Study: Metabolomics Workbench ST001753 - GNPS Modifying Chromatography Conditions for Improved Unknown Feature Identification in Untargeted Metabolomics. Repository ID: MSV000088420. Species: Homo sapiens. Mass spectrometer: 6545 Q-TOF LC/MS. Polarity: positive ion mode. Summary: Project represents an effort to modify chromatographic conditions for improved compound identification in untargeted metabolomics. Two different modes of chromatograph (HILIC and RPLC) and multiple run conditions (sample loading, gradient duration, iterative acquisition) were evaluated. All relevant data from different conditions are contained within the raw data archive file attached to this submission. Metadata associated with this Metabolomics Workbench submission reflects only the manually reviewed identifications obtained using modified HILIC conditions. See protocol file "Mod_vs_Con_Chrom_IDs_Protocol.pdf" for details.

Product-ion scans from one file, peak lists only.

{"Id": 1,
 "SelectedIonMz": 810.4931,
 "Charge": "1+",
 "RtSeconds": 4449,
 "ms2": [[86.0965, 3], [104.1069, 100], [105.1100, 10], [184.0719, 9], [361.9871, 2], [466.1573, 2], [504.3418, 9], [522.3545, 82], [523.3604, 22], [524.3549, 7], [576.2779, 3], [578.2737, 2], [679.3732, 8], [680.3777, 8], [810.4851, 3]]}

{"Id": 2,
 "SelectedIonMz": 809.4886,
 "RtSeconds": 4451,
 "ms2": [[86.0955, 2], [104.1066, 60], [105.1109, 5], [184.0699, 14], [504.3440, 9], [505.3378, 3], [522.3557, 100], [523.3602, 20], [620.3000, 2], [679.3720, 13], [699.2526, 2], [809.4850, 3]]}

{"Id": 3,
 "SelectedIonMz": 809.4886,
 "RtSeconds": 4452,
 "ms2": [[59.0731, 3], [104.1074, 90], [184.0725, 30], [282.0160, 2], [504.3347, 8], [522.2257, 2], [522.3550, 100], [523.3590, 24], [524.3657, 3], [575.2751, 2], [576.2791, 5], [679.3801, 12], [699.2554, 3]]}

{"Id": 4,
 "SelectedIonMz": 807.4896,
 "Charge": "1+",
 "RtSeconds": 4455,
 "ms2": [[104.1062, 18], [184.0711, 11], [266.0145, 5], [485.2600, 6], [487.2722, 4], [490.1008, 4], [504.3495, 5], [510.3521, 5], [522.3566, 100], [522.6215, 3], [523.0143, 4], [523.3577, 14], [523.3927, 3], [544.3301, 18], [545.3345, 18], [546.3367, 14], [612.1958, 3], [730.2093, 6], [754.3364, 8], [770.2868, 3], [786.6148, 5], [790.2084, 4], [801.3629, 9], [807.4888, 70]]}

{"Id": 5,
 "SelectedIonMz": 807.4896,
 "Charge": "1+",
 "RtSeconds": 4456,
 "ms2": [[86.0926, 7], [104.1076, 33], [105.1121, 5], [106.1125, 8], [184.0738, 9], [240.0975, 5], [356.9896, 4], [406.1179, 8], [416.0519, 8], [431.0070, 10], [485.2588, 5], [486.2387, 3], [490.0905, 4], [504.3550, 4], [522.3519, 100], [523.3028, 4], [523.3570, 8], [544.3455, 22], [545.3378, 23], [546.3430, 8], [547.3448, 8], [578.2565, 4], [582.2700, 3], [725.2749, 6], [754.3379, 4], [786.5956, 4], [789.5109, 5], [807.4876, 10]]}

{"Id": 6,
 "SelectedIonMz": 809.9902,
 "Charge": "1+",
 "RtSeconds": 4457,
 "ms2": [[86.0952, 3], [104.1069, 100], [105.1101, 5], [184.0728, 14], [504.3416, 7], [522.3533, 82], [523.3563, 14], [524.3577, 3], [576.2732, 3], [679.3719, 9], [680.3776, 5], [809.9849, 3]]}

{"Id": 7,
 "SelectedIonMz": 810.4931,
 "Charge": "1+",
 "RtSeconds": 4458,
 "ms2": [[86.0950, 3], [104.1068, 100], [105.1094, 4], [184.0722, 12], [368.3527, 2], [504.3414, 10], [522.3533, 99], [523.3575, 29], [524.3586, 3], [576.2678, 3], [578.2706, 2], [679.3749, 10], [680.3755, 5], [681.3749, 3], [810.4869, 2]]}

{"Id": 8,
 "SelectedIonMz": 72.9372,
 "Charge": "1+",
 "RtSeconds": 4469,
 "ms2": [[42.0344, 27], [44.0491, 7], [55.9343, 100], [58.0240, 17], [70.0638, 22], [72.9372, 60]]}

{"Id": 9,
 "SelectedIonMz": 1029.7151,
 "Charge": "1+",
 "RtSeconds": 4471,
 "ms2": [[104.1060, 14], [174.1285, 4], [485.2668, 3], [486.2646, 2], [510.3543, 7], [518.3232, 2], [519.3098, 2], [520.3337, 3], [522.3533, 3], [532.3358, 10], [544.3354, 97], [545.3385, 100], [546.3395, 8], [565.2964, 2], [566.3214, 4], [568.3414, 3], [594.3452, 3], [981.9907, 4]]}

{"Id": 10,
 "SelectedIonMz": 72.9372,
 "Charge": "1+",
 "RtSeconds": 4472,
 "ms2": [[42.0347, 5], [43.0177, 2], [44.0140, 9], [44.0502, 29], [44.9992, 13], [55.0560, 9], [55.9343, 84], [57.0559, 12], [72.9373, 100]]}

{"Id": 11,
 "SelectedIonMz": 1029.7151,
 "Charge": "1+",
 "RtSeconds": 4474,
 "ms2": [[86.0941, 6], [104.1072, 52], [184.0686, 6], [187.1072, 8], [463.2695, 9], [486.2655, 18], [510.3505, 19], [518.3134, 15], [520.3165, 22], [521.3380, 9], [522.3495, 8], [532.3334, 42], [533.3416, 25], [544.3348, 100], [545.3388, 84], [546.3419, 16], [560.7764, 9], [591.3352, 6], [595.3379, 7], [597.2341, 7], [644.2595, 7], [692.3839, 8], [789.9871, 7], [815.4088, 8], [957.7367, 12], [961.4093, 7], [973.5778, 7], [1022.4750, 18]]}

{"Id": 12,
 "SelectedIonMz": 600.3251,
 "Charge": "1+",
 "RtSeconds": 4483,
 "ms2": [[86.0952, 6], [104.1069, 67], [105.1126, 3], [146.9804, 7], [265.2508, 4], [275.1914, 2], [307.0216, 2], [319.2602, 4], [340.2952, 6], [348.9913, 3], [408.1294, 3], [440.9111, 4], [451.2184, 8], [473.2630, 49], [474.4872, 2], [509.7424, 4], [532.3357, 100], [533.3365, 8]]}

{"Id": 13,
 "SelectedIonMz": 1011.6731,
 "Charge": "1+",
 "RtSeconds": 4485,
 "ms2": [[104.1066, 12], [485.2592, 2], [494.2363, 2], [510.3493, 6], [511.3630, 2], [532.3354, 100], [533.3394, 9], [544.3347, 75], [545.3378, 55], [1011.6752, 4]]}

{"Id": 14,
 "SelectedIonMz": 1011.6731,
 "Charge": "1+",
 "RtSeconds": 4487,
 "ms2": [[86.0948, 3], [104.1061, 27], [510.3546, 3], [532.3343, 95], [533.3352, 6], [544.3340, 100], [545.3376, 68], [546.3455, 8], [685.3532, 2], [687.3598, 2], [1011.6665, 13]]}

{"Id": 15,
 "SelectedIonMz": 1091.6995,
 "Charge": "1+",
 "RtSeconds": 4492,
 "ms2": [[104.1062, 21], [146.9785, 3], [174.1262, 3], [485.2660, 5], [511.2022, 2], [511.2825, 6], [522.3555, 11], [523.3443, 3], [523.3643, 2], [533.3291, 1], [534.3335, 1], [535.3528, 1], [536.9822, 2], [544.3386, 32], [549.3719, 2], [570.3530, 8], [594.3550, 1], [816.4184, 2], [942.5607, 4], [1013.5863, 3], [1023.6732, 4], [1032.5919, 2], [1050.5852, 3], [1062.5969, 2], [1067.6941, 2], [1068.5839, 2], [1083.7563, 5], [1091.6973, 100]]}

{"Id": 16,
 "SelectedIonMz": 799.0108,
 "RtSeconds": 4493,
 "ms2": [[104.1073, 56], [105.1087, 5], [213.1062, 2], [339.2836, 7], [443.2488, 4], [485.2632, 16], [486.2713, 3], [503.2322, 3], [522.3523, 8], [532.3373, 33], [533.3335, 9], [534.2692, 3], [534.3480, 12], [542.3107, 3], [544.3359, 100], [545.3378, 39], [549.3495, 3], [566.2663, 3], [573.3535, 3], [633.9015, 4], [670.0804, 5], [679.3599, 4], [741.1760, 2]]}

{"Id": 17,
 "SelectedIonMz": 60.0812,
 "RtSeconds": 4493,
 "ms2": [[43.0171, 9], [44.0497, 100], [45.0566, 13], [60.0813, 32]]}

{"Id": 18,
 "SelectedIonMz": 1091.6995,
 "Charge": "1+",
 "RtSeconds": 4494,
 "ms2": [[104.1070, 40], [288.1551, 3], [289.1519, 3], [364.9873, 1], [414.1211, 1], [485.2698, 4], [502.3321, 6], [505.3632, 2], [511.2749, 5], [522.3528, 10], [522.5587, 1], [535.3542, 2], [544.3358, 31], [544.5055, 4], [545.2815, 2], [545.3369, 10], [568.3394, 3], [570.3516, 10], [616.4034, 2], [673.4428, 4], [799.4149, 3], [943.5411, 2], [1023.6700, 4], [1049.7061, 2], [1051.1145, 2], [1055.6096, 2], [1065.6733, 2], [1091.6937, 100]]}

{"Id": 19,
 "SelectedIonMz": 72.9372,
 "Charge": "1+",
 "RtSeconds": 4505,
 "ms2": [[42.0343, 91], [43.0374, 25], [44.0501, 45], [55.9343, 100], [55.9565, 14], [56.0495, 24], [56.2544, 17], [57.0554, 16], [57.5102, 5], [71.0677, 13], [72.9364, 93]]}

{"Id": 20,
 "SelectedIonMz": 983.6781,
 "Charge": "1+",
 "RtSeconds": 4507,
 "ms2": [[104.1071, 11], [475.3307, 2], [502.3236, 6], [504.3293, 2], [518.3240, 13], [519.3247, 5], [522.3502, 3], [544.3350, 100], [545.3395, 63], [546.3350, 6]]}

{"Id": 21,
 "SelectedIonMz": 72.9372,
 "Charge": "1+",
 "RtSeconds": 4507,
 "ms2": [[42.0333, 38], [44.0496, 62], [44.0909, 3], [44.9966, 12], [53.0386, 35], [55.0551, 21], [55.9352, 97], [58.0601, 5], [72.9371, 100]]}

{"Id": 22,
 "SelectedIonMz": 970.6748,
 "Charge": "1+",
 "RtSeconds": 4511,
 "ms2": [[104.1086, 15], [438.1902, 5], [456.3741, 3], [460.2603, 4], [463.3316, 4], [485.2647, 7], [490.2815, 4], [502.3268, 40], [503.2460, 6], [503.2719, 3], [503.3287, 31], [504.3258, 13], [518.3136, 10], [532.3340, 91], [533.3410, 32], [534.3357, 21], [534.3690, 9], [542.3221, 5], [544.3338, 100], [545.3333, 8], [592.3330, 6], [795.4272, 6], [837.3879, 4], [852.4572, 4], [864.3610, 7], [864.4813, 6], [943.1058, 9], [965.9683, 6]]}

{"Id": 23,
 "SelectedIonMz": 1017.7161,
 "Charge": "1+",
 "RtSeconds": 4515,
 "ms2": [[104.1063, 25], [184.0696, 2], [473.2592, 2], [510.3560, 10], [532.3351, 100], [533.3381, 89], [534.3426, 5]]}

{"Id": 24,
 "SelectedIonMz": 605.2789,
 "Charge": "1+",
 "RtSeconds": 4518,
 "ms2": [[86.0940, 13], [104.1046, 21], [175.9300, 7], [184.0151, 6], [184.0724, 22], [205.8334, 8], [217.9394, 8], [219.9207, 10], [235.0081, 13], [249.9316, 11], [277.0183, 39], [278.9953, 39], [307.0232, 100], [311.0835, 7], [316.0197, 7], [322.0126, 17], [322.1764, 9], [353.0331, 50], [355.1256, 10], [359.0666, 6], [503.2461, 35], [504.2478, 34], [505.2565, 8], [549.2473, 18], [552.3048, 6], [559.2675, 14], [587.4207, 8], [605.2778, 59]]}

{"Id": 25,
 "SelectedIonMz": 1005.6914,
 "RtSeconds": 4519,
 "ms2": [[104.1066, 19], [184.0733, 9], [212.1007, 4], [482.3558, 10], [483.3602, 6], [484.3568, 2], [492.3409, 2], [496.3353, 14], [504.3384, 9], [510.3539, 28], [511.3518, 9], [524.3549, 2], [532.3342, 7], [533.3400, 4], [542.3065, 1], [546.3215, 2], [586.4202, 1], [586.4604, 3], [595.3444, 1], [599.4566, 3], [614.4528, 2], [679.3933, 1], [964.7219, 1], [965.7150, 1], [986.6930, 1], [988.5612, 1], [996.6860, 2], [1005.6943, 100]]}

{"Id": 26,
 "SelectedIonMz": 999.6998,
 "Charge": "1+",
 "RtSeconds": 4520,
 "ms2": [[86.0974, 8], [104.1077, 21], [105.1087, 2], [390.2382, 3], [473.2547, 4], [491.2047, 2], [492.3327, 2], [504.3410, 16], [505.3389, 3], [510.3592, 3], [518.3304, 3], [532.3362, 100], [533.3383, 57], [534.3350, 7], [765.4217, 2], [793.0100, 4], [888.4465, 2], [981.6635, 2], [982.7671, 3], [985.6951, 9], [986.6687, 3], [999.6885, 47]]}

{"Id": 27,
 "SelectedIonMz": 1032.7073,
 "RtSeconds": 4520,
 "ms2": [[104.1065, 21], [105.1100, 2], [184.0694, 3], [185.0757, 1], [327.2893, 1], [352.7381, 2], [482.3608, 6], [483.3636, 2], [492.3353, 2], [504.3370, 11], [510.3536, 12], [511.3550, 6], [522.3517, 9], [523.3523, 7], [524.3651, 1], [531.3273, 1], [532.3344, 4], [537.3703, 1], [544.3321, 1], [594.3522, 3], [613.4512, 1], [719.3463, 1], [991.6993, 3], [992.7202, 1], [1013.6801, 1], [1019.7009, 2], [1020.6901, 2], [1032.7025, 100]]}

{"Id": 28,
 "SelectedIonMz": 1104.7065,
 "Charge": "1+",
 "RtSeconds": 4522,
 "ms2": [[86.0946, 2], [104.1080, 14], [482.3544, 6], [504.3299, 2], [510.3427, 2], [518.3123, 5], [520.3088, 6], [532.3295, 16], [533.3364, 9], [534.3397, 2], [536.2777, 1], [594.3453, 14], [595.3570, 15], [596.3475, 3], [604.0015, 1], [645.3663, 1], [901.4920, 1], [1003.8647, 1], [1035.6505, 2], [1049.0615, 3], [1053.7095, 1], [1056.5608, 3], [1066.4714, 2], [1086.7452, 1], [1088.1741, 3], [1095.7352, 4], [1097.5326, 1], [1104.7014, 100]]}

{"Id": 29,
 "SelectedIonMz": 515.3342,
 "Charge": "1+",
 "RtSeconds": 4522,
 "ms2": [[86.0952, 7], [104.1066, 100], [105.1102, 6], [162.9457, 3], [184.0716, 4], [218.9692, 2], [327.2926, 3], [461.2343, 4], [464.3433, 4], [476.7955, 2], [477.2850, 2], [485.7937, 7], [486.2976, 6], [492.3415, 6], [497.3489, 3], [515.3301, 20]]}

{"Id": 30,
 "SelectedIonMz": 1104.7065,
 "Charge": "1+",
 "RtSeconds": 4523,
 "ms2": [[104.1047, 11], [290.1201, 2], [455.2169, 4], [473.2621, 5], [482.3498, 10], [504.3408, 22], [505.5040, 3], [506.3286, 3], [510.3559, 3], [512.2445, 4], [532.3425, 14], [533.3410, 13], [594.3522, 18], [595.3624, 10], [596.3652, 7], [613.4500, 8], [618.3392, 2], [644.3574, 4], [645.3203, 2], [808.4828, 6], [1038.7635, 8], [1070.2057, 2], [1075.6835, 3], [1086.6917, 3], [1089.2352, 2], [1093.1177, 6], [1102.5381, 4], [1104.7019, 100]]}
